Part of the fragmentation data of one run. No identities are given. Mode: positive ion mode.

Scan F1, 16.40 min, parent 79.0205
# m/z,интенсивность
46.993,161
48.974,96
48.983,80
54.498,88
62.019,44
62.989,356
63.997,999
64.996,70
65.994,90
68.499,97
79.021,113

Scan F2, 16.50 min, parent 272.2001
# m/z,интенсивность
109.104,82
120.044,205
130.069,76
131.048,119
147.063,119
154.068,92
158.060,125
159.070,345
160.073,98
162.054,89
170.090,89
172.076,235
175.064,195
184.070,116
185.077,86
185.091,76
188.072,186
272.202,999

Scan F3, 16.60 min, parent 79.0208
# m/z,интенсивность
46.994,33
48.973,104
59.966,71
61.009,100
62.018,200
62.989,54
63.997,999
64.998,41
79.021,763

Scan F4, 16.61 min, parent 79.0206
# m/z,интенсивность
46.993,69
48.973,73
60.972,38
61.011,117
62.016,38
62.988,43
63.997,999
64.625,13
64.970,36
65.005,42
77.038,17
79.021,475

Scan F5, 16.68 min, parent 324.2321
# m/z,интенсивность
97.010,67
118.066,64
120.046,62
127.054,64
131.072,67
145.053,87
154.064,68
156.080,95
159.069,180
170.058,125
171.066,72
172.075,288
180.082,81
183.069,209
184.075,118
198.091,282
199.097,135
324.234,999

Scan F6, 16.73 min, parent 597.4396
# m/z,интенсивность
158.059,13
159.068,290
160.073,29
168.083,33
169.083,15
172.076,198
173.083,25
184.076,245
185.082,140
186.091,61
198.092,16
200.106,11
298.218,480
299.221,139
300.233,999
301.143,13
301.237,105
302.238,16

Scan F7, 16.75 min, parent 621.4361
# m/z,интенсивность
56.035,33
75.011,52
207.137,32
219.871,33
260.165,37
294.938,40
298.221,31
300.234,55
320.201,118
320.232,40
320.256,35
321.204,36
322.215,999
323.149,41
323.219,141
400.899,33
559.375,42
604.349,49

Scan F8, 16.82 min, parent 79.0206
# m/z,интенсивность
46.995,181
48.974,42
55.981,35
61.010,75
61.040,20
62.990,75
63.997,999
64.803,23
64.996,29
76.487,56
77.040,42
79.021,674

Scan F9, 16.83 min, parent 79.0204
# m/z,интенсивность
46.994,75
58.503,66
61.009,123
62.018,158
62.989,60
63.997,999
64.970,53
65.478,77
68.980,40
79.021,570

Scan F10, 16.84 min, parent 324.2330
# m/z,интенсивность
95.089,108
120.047,64
128.060,61
145.056,90
154.064,55
155.073,79
158.056,62
159.068,410
170.060,132
172.076,234
173.078,71
183.067,339
184.075,198
198.091,544
199.098,207
200.105,95
263.167,56
324.231,999

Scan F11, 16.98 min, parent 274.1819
# m/z,интенсивность
91.059,158
117.059,95
118.066,186
132.082,84
134.062,137
146.059,693
147.068,369
161.071,127
175.064,190
176.069,306
178.943,109
186.089,81
188.064,120
200.067,130
202.997,63
204.207,67
241.087,116
274.180,999

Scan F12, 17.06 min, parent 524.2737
# m/z,интенсивность
62.981,60
86.095,114
104.110,102
124.937,437
137.058,139
167.978,114
178.169,51
186.129,91
190.925,97
210.093,91
257.946,48
394.315,74
462.747,45
463.220,604
464.234,62
481.236,51
482.230,60
524.272,999

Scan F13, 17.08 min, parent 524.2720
# m/z,интенсивность
62.980,80
67.055,109
70.062,122
124.938,598
129.104,56
142.949,77
167.977,223
175.032,104
182.982,56
196.984,64
219.113,104
266.183,93
308.991,74
395.013,93
463.218,887
464.229,146
522.641,135
524.274,999

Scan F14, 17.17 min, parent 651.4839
# m/z,интенсивность
55.053,44
81.070,29
145.053,32
159.068,271
160.074,43
172.075,879
173.082,133
184.078,85
185.084,64
186.092,58
198.092,92
199.102,81
214.125,32
324.235,325
325.236,130
326.248,999
327.251,328
328.253,32

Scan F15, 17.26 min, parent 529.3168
# m/z,интенсивность
56.048,77
80.945,103
99.079,69
124.078,90
133.086,77
133.106,80
136.062,77
159.075,118
160.982,82
213.121,82
270.190,71
279.151,69
283.147,69
288.151,86
339.193,71
400.040,75
419.222,71
529.318,999

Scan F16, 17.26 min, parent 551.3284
# m/z,интенсивность
80.950,93
81.068,84
90.974,87
102.068,97
116.067,177
133.062,132
155.066,97
155.102,145
162.048,158
215.091,110
272.166,110
304.204,84
309.126,81
370.937,77
416.016,93
442.166,87
466.254,81
551.330,999

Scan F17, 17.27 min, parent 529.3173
# m/z,интенсивность
89.059,142
124.082,124
125.057,94
132.103,94
155.101,94
164.105,97
183.099,79
192.073,106
215.130,88
216.921,100
227.128,97
242.155,112
243.114,76
285.928,94
306.226,88
371.051,76
503.719,103
529.316,999

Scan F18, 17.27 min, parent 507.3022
# m/z,интенсивность
77.036,91
81.072,98
85.097,103
89.060,125
112.050,103
118.079,72
127.036,106
133.083,60
158.964,98
337.219,50
347.166,58
365.143,60
371.163,48
372.163,60
406.349,53
451.078,72
479.245,77
507.302,999

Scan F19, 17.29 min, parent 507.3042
# m/z,интенсивность
57.070,65
58.073,75
59.049,63
78.046,52
89.063,51
95.086,49
112.049,48
121.065,76
127.148,58
133.086,70
176.064,51
222.121,46
222.910,53
352.064,46
371.164,49
451.988,44
464.855,51
507.303,999

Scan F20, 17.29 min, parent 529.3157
# m/z,интенсивность
70.065,86
73.069,117
80.946,83
87.044,120
90.065,97
98.035,97
101.061,83
114.066,86
133.089,147
156.076,86
159.069,89
174.053,83
175.033,72
226.951,83
260.165,75
270.181,83
396.911,78
529.317,999

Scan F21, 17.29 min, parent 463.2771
# m/z,интенсивность
73.065,103
83.008,88
95.050,98
110.072,115
122.071,110
161.964,88
173.096,83
223.154,100
228.101,118
243.116,73
261.122,73
272.204,115
288.195,118
327.250,75
343.269,95
347.172,70
401.320,68
463.278,999

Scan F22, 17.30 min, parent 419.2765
# m/z,интенсивность
57.069,95
71.085,49
85.101,57
112.051,47
121.064,40
136.075,59
146.099,42
158.964,83
199.096,57
213.088,93
222.899,59
229.908,45
233.113,45
270.914,51
274.908,42
299.904,66
307.018,47
419.277,999

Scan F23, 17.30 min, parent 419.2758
# m/z,интенсивность
80.947,150
86.095,104
90.978,78
94.063,119
135.104,80
136.075,80
149.022,53
176.963,51
200.104,75
216.922,65
217.042,75
282.130,102
292.130,68
295.218,82
307.021,75
361.269,80
365.326,58
419.277,999

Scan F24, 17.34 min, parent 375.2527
# m/z,интенсивность
134.093,103
146.061,93
155.107,119
158.098,112
174.128,199
175.063,261
202.089,89
276.090,76
317.165,103
375.253,999

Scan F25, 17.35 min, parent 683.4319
# m/z,интенсивность
81.018,38
84.013,42
86.095,40
111.040,32
127.036,34
135.006,42
155.068,47
156.953,38
166.080,65
184.985,42
294.935,55
353.289,34
371.182,47
375.195,33
384.798,43
617.390,33
617.507,40
683.434,999

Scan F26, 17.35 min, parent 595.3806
# m/z,интенсивность
67.015,54
112.051,52
127.035,79
128.043,95
132.081,63
133.073,61
155.070,56
208.934,74
227.133,66
246.884,57
246.904,47
280.883,50
314.152,50
319.225,66
360.201,49
367.778,52
383.218,43
595.382,999

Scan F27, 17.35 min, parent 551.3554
# m/z,интенсивность
52.998,75
64.979,70
68.024,70
70.066,92
71.084,61
111.115,61
118.063,49
127.038,55
144.078,52
147.116,64
165.089,49
182.097,52
198.896,79
199.093,64
220.934,46
404.812,47
437.738,46
551.355,999

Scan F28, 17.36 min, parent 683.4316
# m/z,интенсивность
56.050,42
112.047,44
127.038,31
140.084,46
155.066,52
156.985,46
158.966,30
160.970,30
172.108,38
200.100,35
296.194,41
342.245,47
478.158,37
508.783,29
597.305,37
626.359,43
681.275,26
683.432,999

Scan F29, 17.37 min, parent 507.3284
# m/z,интенсивность
101.075,63
112.048,25
136.061,52
142.060,68
184.111,19
228.180,42
239.152,49
257.999,49
282.875,45
297.241,27
300.892,37
369.279,29
371.157,42
421.218,50
507.330,999

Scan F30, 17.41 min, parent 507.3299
# m/z,интенсивность
82.039,36
83.008,19
86.103,22
96.925,22
117.091,39
127.038,34
128.955,19
146.056,27
186.054,19
216.924,21
244.124,18
279.006,22
287.151,23
323.147,25
336.270,19
421.217,16
429.319,27
507.330,999

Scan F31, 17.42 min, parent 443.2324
# m/z,интенсивность
57.069,51
93.070,38
121.064,50
146.056,46
147.063,49
159.067,94
162.055,50
168.080,104
172.076,138
184.076,569
185.082,255
195.099,41
196.076,50
197.083,40
270.185,999
271.189,206
282.187,262
443.233,227

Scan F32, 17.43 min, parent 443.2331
# m/z,интенсивность
156.080,70
159.068,218
162.055,85
168.082,99
172.075,137
174.058,60
183.067,67
184.076,999
185.083,196
186.089,81
196.074,95
198.092,160
211.097,80
270.186,637
271.191,128
282.187,366
283.190,80
443.232,234

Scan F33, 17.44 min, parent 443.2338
# m/z,интенсивность
120.043,65
121.066,44
158.062,46
159.068,171
168.081,145
172.076,83
183.068,43
184.076,999
185.082,290
186.089,44
196.077,80
198.092,194
199.099,43
270.186,969
271.188,267
282.186,440
283.191,126
443.234,199

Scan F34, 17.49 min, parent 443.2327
# m/z,интенсивность
159.068,111
162.056,77
168.080,94
172.074,51
174.054,88
183.068,75
184.076,761
185.083,109
196.076,151
197.083,62
198.092,87
210.089,77
270.186,999
271.188,185
272.191,49
282.187,521
283.189,146
443.233,291

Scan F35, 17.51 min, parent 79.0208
# m/z,интенсивность
48.973,80
49.988,78
51.476,115
62.989,227
63.997,999
64.973,82
79.021,299

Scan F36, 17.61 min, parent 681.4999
# m/z,интенсивность
81.018,393
94.026,61
108.043,19
122.060,18
150.089,126
164.105,70
165.113,999
166.119,102
167.122,29
193.108,35
194.116,815
195.119,84
210.111,138
211.113,20
306.243,38
350.231,26
352.246,73
353.252,31

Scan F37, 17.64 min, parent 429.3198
# m/z,интенсивность
59.061,79
74.023,64
80.948,64
90.977,207
109.099,66
125.095,62
158.964,116
165.114,60
166.054,112
194.113,73
224.942,62
276.165,37
281.139,52
366.177,46
371.159,35
429.319,999

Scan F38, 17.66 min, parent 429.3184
# m/z,интенсивность
59.060,118
73.026,74
81.017,230
81.068,95
90.977,210
106.951,74
138.127,130
148.040,87
156.954,143
158.964,112
164.992,72
166.054,186
191.068,79
193.147,95
226.949,161
258.074,105
261.130,105
429.321,999

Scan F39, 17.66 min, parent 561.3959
# m/z,интенсивность
116.073,66
195.112,46
229.152,48
234.070,58
235.054,66
258.956,52
263.174,54
279.127,54
346.896,46
353.244,60
365.307,50
401.015,62
427.133,34
506.242,50
511.324,72
544.806,70
559.466,46
561.396,999

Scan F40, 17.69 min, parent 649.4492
# m/z,интенсивность
89.059,133
90.977,194
96.086,129
111.045,145
135.113,113
195.009,84
199.132,74
226.951,139
266.874,84
298.249,110
304.859,136
320.231,91
340.302,87
394.013,100
534.575,84
616.222,78
647.391,107
649.448,999

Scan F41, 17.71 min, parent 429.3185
# m/z,интенсивность
59.059,155
72.079,99
80.948,68
90.979,111
101.072,138
102.128,78
130.157,101
156.953,68
158.966,111
195.060,43
226.951,74
244.166,78
265.183,39
286.164,33
297.141,37
361.270,58
424.921,93
429.320,999

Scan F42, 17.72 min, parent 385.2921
# m/z,интенсивность
77.005,80
90.976,50
91.052,99
110.072,83
146.060,121
216.159,50
219.115,121
358.716,88
385.292,999

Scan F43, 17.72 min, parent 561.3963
# m/z,интенсивность
55.053,100
70.064,61
90.975,43
91.978,73
96.925,47
119.007,45
156.957,57
165.098,75
184.987,63
194.115,73
220.940,37
232.091,75
270.979,43
302.011,106
356.180,63
362.163,65
559.410,65
561.396,999

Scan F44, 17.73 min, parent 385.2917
# m/z,интенсивность
95.086,89
158.966,112
217.106,129
218.117,132
239.879,100
327.189,46
385.293,999

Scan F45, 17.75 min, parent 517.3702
# m/z,интенсивность
69.068,128
86.095,93
121.104,108
171.091,93
189.100,87
194.999,105
219.027,76
256.115,90
260.169,105
288.890,58
325.280,114
403.215,58
457.294,140
501.450,50
517.370,999

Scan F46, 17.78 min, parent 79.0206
# m/z,интенсивность
61.011,159
62.990,51
63.997,999
64.975,68
79.021,430

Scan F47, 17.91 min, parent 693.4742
# m/z,интенсивность
90.977,58
121.102,54
124.046,36
133.085,49
158.950,45
158.964,72
179.117,54
226.955,78
284.893,46
313.273,52
347.160,40
362.948,43
364.252,46
364.832,43
366.189,51
551.485,49
601.363,54
693.473,999

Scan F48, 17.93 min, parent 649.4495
# m/z,интенсивность
45.031,47
82.944,34
89.060,29
132.054,22
132.078,37
162.057,33
194.120,31
204.087,28
216.911,37
253.110,31
262.903,22
292.897,38
297.129,30
312.925,27
319.262,37
320.253,48
337.164,28
649.447,999

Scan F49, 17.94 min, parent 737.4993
# m/z,интенсивность
55.054,80
90.981,67
92.984,59
98.033,65
131.070,52
140.072,78
188.103,51
224.105,67
224.944,77
226.956,49
310.063,67
360.886,69
403.769,55
478.789,49
597.496,47
644.973,67
692.294,44
737.499,999

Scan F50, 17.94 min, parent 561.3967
# m/z,интенсивность
83.086,26
134.099,40
158.094,51
171.057,33
210.107,22
215.123,26
216.927,20
272.093,26
288.923,39
317.109,40
326.215,22
346.841,32
363.205,47
404.843,45
512.324,32
561.399,999

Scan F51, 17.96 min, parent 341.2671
# m/z,интенсивность
57.072,64
70.064,59
80.948,44
81.068,65
90.979,56
92.057,67
130.065,57
144.044,46
154.127,87
156.078,56
158.061,79
159.073,102
172.075,372
187.099,51
196.083,52
223.091,57
227.103,54
341.268,999

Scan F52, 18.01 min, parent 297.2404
# m/z,интенсивность
58.064,999
60.045,626
74.096,445
95.090,626
97.100,229
123.080,361
124.090,470
130.066,313
144.068,397
162.051,590
173.086,205
184.075,566
185.085,421
198.090,481
201.144,373
268.079,325
290.181,470
297.244,806

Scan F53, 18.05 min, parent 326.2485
# m/z,интенсивность
77.005,121
87.103,64
98.984,72
104.047,69
131.074,75
137.056,74
145.054,153
146.060,75
157.082,64
158.058,164
159.069,341
160.075,64
171.104,69
172.075,432
173.078,95
184.077,136
198.092,135
326.248,999

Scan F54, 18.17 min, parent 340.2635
# m/z,интенсивность
68.011,92
92.060,71
120.044,59
130.066,48
158.056,57
159.068,594
167.031,73
172.075,665
173.079,134
183.067,48
184.074,97
186.091,298
212.101,78
214.913,71
229.143,52
281.147,40
321.169,52
340.263,999

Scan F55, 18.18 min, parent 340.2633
# m/z,интенсивность
80.945,62
83.084,78
91.055,90
95.086,97
105.032,52
129.988,81
144.047,76
146.056,52
159.067,619
160.071,109
164.103,69
172.076,697
173.082,124
177.040,83
186.089,48
200.106,52
207.101,83
340.266,999

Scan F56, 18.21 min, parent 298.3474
# m/z,интенсивность
74.095,179
144.044,88
144.064,202
145.055,88
159.068,91
164.921,62
172.077,57
184.075,109
196.077,101
198.094,86
203.176,86
245.001,65
262.972,57
298.347,999

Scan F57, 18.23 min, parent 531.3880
# m/z,интенсивность
67.016,49
80.947,55
82.945,60
86.096,100
109.064,51
186.133,81
198.978,75
200.981,53
212.147,64
226.121,64
262.063,53
274.179,45
290.936,62
394.200,77
421.324,90
473.897,70
498.324,124
531.388,999

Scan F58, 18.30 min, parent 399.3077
# m/z,интенсивность
57.070,180
70.064,144
81.069,137
83.085,124
86.095,87
87.976,94
94.026,87
107.047,110
137.134,137
140.036,90
165.036,124
165.112,137
192.962,144
194.113,120
228.086,97
313.972,154
343.171,114
399.310,999

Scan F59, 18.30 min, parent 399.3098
# m/z,интенсивность
69.043,132
71.085,105
89.059,132
90.976,89
118.918,105
148.095,101
150.093,83
164.994,114
165.054,74
166.117,101
194.119,86
197.046,95
198.132,120
216.163,77
281.142,184
311.154,83
339.190,92
399.307,999

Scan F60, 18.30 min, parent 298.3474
# m/z,интенсивность
55.054,111
58.066,160
74.096,138
81.072,88
91.055,85
92.048,111
95.049,111
124.115,95
139.054,102
159.067,102
159.098,105
171.065,115
172.079,144
183.067,111
184.076,121
197.077,108
223.039,102
298.349,999

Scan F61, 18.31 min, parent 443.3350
# m/z,интенсивность
80.946,85
134.980,132
135.066,97
136.062,85
215.166,78
291.156,72
309.125,75
311.260,75
333.233,81
409.267,113
443.333,999

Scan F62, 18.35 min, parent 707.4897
# m/z,интенсивность
69.069,98
90.976,42
97.103,58
106.950,65
125.057,67
137.071,84
162.051,44
176.064,62
200.107,74
230.117,60
242.923,97
247.088,90
292.165,62
308.133,58
318.951,47
375.946,47
381.254,74
707.489,999

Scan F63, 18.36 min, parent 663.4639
# m/z,интенсивность
112.091,61
136.060,42
148.937,31
156.957,28
157.100,43
174.042,44
205.101,32
210.107,28
266.871,27
284.901,43
286.879,31
290.921,31
370.843,31
417.181,23
630.372,20
663.464,999

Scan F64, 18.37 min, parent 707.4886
# m/z,интенсивность
90.980,103
216.923,89
227.005,62
232.892,50
240.878,67
267.118,74
287.153,72
384.041,53
393.991,67
413.201,60
414.340,38
458.827,55
519.315,38
565.509,55
593.351,43
705.713,62
707.491,999

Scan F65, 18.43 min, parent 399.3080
# m/z,интенсивность
58.064,24
80.946,49
81.018,141
95.084,30
97.990,19
108.041,18
136.075,30
140.038,20
150.087,20
156.952,33
161.964,18
174.131,22
194.119,34
217.106,29
311.291,30
317.177,20
340.137,17
399.309,999

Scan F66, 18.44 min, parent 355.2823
# m/z,интенсивность
59.030,51
61.010,418
62.009,55
62.981,51
75.028,43
82.944,64
90.979,67
95.032,45
95.088,49
99.063,152
111.064,37
113.078,150
113.130,58
117.073,42
185.138,46
188.104,40
268.254,49
355.283,999

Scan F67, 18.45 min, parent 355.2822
# m/z,интенсивность
61.010,999
70.071,80
71.085,73
75.025,94
76.029,64
80.946,65
88.025,64
90.976,69
97.047,90
97.102,88
99.062,60
101.042,148
102.046,103
113.078,232
127.093,88
131.092,77
173.136,64
355.282,999

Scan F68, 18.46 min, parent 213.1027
# m/z,интенсивность
70.064,127
83.950,162
93.057,320
141.055,166
141.084,185
142.062,120
155.062,123
168.136,116
169.076,821
170.051,54
170.081,401
182.099,112
198.077,463
198.987,58
199.082,158
213.104,999

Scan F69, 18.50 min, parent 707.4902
# m/z,интенсивность
80.949,56
158.965,38
186.910,25
226.956,46
235.127,42
264.929,29
278.904,25
290.919,30
291.226,22
302.115,22
325.268,22
334.840,27
367.191,37
377.269,43
390.256,33
391.826,30
705.580,31
707.488,999

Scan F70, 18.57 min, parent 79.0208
# m/z,интенсивность
48.973,51
50.973,182
61.010,120
62.018,130
63.997,999
79.020,134

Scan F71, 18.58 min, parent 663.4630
# m/z,интенсивность
80.947,75
106.952,79
128.953,84
134.086,70
136.061,163
150.089,72
165.110,63
211.092,84
216.092,70
226.956,133
227.955,61
232.094,58
245.058,58
246.896,63
249.966,86
359.163,86
376.810,82
663.463,999

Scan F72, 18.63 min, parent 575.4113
# m/z,интенсивность
69.074,69
80.948,69
95.981,76
110.071,103
131.073,61
167.921,76
176.065,105
177.126,92
207.147,50
224.952,57
261.181,50
288.198,52
291.196,46
316.180,71
323.079,61
326.839,69
456.865,38
575.415,999

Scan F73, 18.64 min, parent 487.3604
# m/z,интенсивность
80.947,55
82.944,57
90.976,72
106.952,52
145.084,48
186.085,53
186.093,63
194.116,70
196.076,47
216.922,178
226.951,82
260.163,65
314.212,58
315.287,45
329.846,60
337.086,60
352.892,62
487.361,999

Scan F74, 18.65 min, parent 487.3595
# m/z,интенсивность
81.017,67
84.083,72
98.985,70
156.040,67
156.955,86
158.960,65
165.112,74
168.080,67
183.067,76
185.077,118
194.114,105
217.081,70
240.137,67
283.236,67
314.213,276
315.215,107
326.210,86
487.360,999

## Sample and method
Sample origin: Pseudomonas aeruginosa
MS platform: timsTOF Pro
Sample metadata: method: reversed-phase C18 LC-MS, ESI positive, timsTOF Pro; material: bacterial cell pellet; extract: methanol; strain: isolate F2030; medium: LB medium; time: grown to OD600 about 2
Dataset: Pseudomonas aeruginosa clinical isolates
